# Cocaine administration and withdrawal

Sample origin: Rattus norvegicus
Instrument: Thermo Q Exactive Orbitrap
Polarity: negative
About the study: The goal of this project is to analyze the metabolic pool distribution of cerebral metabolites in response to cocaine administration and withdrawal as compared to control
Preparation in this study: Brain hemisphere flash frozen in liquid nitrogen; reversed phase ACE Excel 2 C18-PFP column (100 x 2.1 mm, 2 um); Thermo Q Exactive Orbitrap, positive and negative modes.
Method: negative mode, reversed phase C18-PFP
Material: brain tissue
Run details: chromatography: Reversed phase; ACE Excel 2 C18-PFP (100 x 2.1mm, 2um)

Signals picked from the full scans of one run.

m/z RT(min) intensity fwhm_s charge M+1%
850.2 4.96 5.8e3 4 - -
319.2 4.96 2.9e4 2 1 23
490.8 4.96 1.2e4 3 - -
339.3 4.97 1.5e4 3 1 29
449.2 4.98 2.4e4 2 1 33
475.3 4.98 1.7e4 4 1 27
309.2 4.98 1.7e4 3 1 21
399.1 4.98 1.4e4 2 - -
380.1 4.98 9.2e3 2 - -
312.3 4.98 7.8e3 6 - -
583.4 4.98 7.5e3 3 - -
206.9 4.98 7.3e3 4 - -
390.3 4.98 5.8e3 4 - -
248.2 4.99 1.9e4 3 - -
369.0 4.99 1.8e4 2 - -
325.2 4.99 1.7e4 3 1 27
602.0 4.99 1.5e4 2 - -
400.4 4.99 1.4e4 2 - -
277.2 4.99 1.3e4 2 - -
414.0 4.99 9.4e3 3 - -
648.7 4.99 5.6e3 5 - -
536.3 4.99 3.1e4 2 1 30
519.3 4.99 2.1e4 3 1 40
602.9 4.99 1.1e4 3 - -
359.2 4.99 9.7e3 2 - -
474.4 4.99 8.7e3 4 - -
374.3 4.99 8.4e3 4 - -
558.9 4.99 6.6e3 5 - -
580.2 4.99 5.4e3 4 - -
343.3 5.00 2.7e4 3 1 35
195.1 5.00 2.3e4 2 - -
486.4 5.00 1.0e4 2 - -
916.6 5.00 7.1e3 2 - -
655.3 5.00 5.9e3 4 - -
504.5 5.01 1.1e4 3 - -
859.2 5.01 9.8e3 2 - -
845.2 5.01 8.4e3 2 - -
950.7 5.01 7.9e3 3 - -
806.5 5.01 7.6e3 2 - -
901.4 5.01 6.8e3 4 - -
467.3 5.01 6.4e3 7 - -
384.2 5.01 5.4e3 3 - -
943.3 5.01 3.2e4 2 1 55
429.2 5.01 2.7e4 3 1 33
596.7 5.01 2.2e4 2 - -
920.9 5.01 2.1e4 3 - -
922.8 5.01 1.4e4 2 - -
513.1 5.01 1.4e4 3 - -
905.2 5.01 1.2e4 2 - -
556.8 5.01 1.2e4 1 - -
453.2 5.01 1.1e4 3 - -
378.4 5.01 9.5e3 2 - -
860.6 5.01 9.4e3 3 - -
873.1 5.01 7.3e3 1 - -
927.4 5.01 6.6e3 4 - -
926.6 5.01 5.8e3 7 - -
538.9 5.02 2.9e4 3 1 24
257.2 5.02 2.7e4 2 1 23
292.1 5.02 2.5e4 2 - -
235.2 5.02 2.4e4 3 - -
239.2 5.02 1.7e4 3 1 27
313.3 5.02 1.6e4 5 1 32
505.3 5.02 1.3e4 4 - -
575.0 5.02 1.1e4 3 - -
553.1 5.02 9.5e3 4 - -
598.1 5.02 9.5e3 5 1 56
473.2 5.02 9.4e3 4 - -
966.6 5.02 8.8e3 3 - -
700.5 5.02 8.4e3 3 - -
532.3 5.02 8.2e3 3 - -
236.2 5.02 7.3e3 5 - -
854.5 5.02 6.9e3 3 - -
699.5 5.02 6.9e3 3 - -
267.2 5.03 3.7e4 4 1 31
447.2 5.03 3.0e4 2 1 23
215.1 5.03 1.5e4 2 - -
217.2 5.03 1.4e4 2 - -
211.2 5.03 1.2e4 3 - -
724.7 5.03 5.5e3 6 - -
553.7 5.03 5.5e3 5 - -
449.2 5.04 3.0e4 2 1 26
227.2 5.04 2.6e4 2 1 26
298.9 5.04 2.4e4 2 1 30
285.1 5.04 2.1e4 2 - -
341.3 5.04 1.5e4 2 - -
357.1 5.04 9.9e3 4 - -
284.4 5.04 9.2e3 3 - -
531.3 5.04 8.4e3 3 - -
460.2 5.04 6.8e3 3 - -
127.1 5.04 6.5e3 3 - -
823.1 5.04 5.7e3 7 - -
554.5 5.04 5.5e3 7 - -
417.2 5.04 1.2e4 2 - -
272.7 5.04 9.7e3 3 - -
418.3 5.04 6.9e3 5 - -
342.3 5.04 6.0e3 4 - -
607.5 5.05 2.3e4 2 1 46
428.4 5.05 7.1e3 4 - -
511.4 5.05 6.2e3 6 - -
919.0 5.05 5.7e3 8 - -
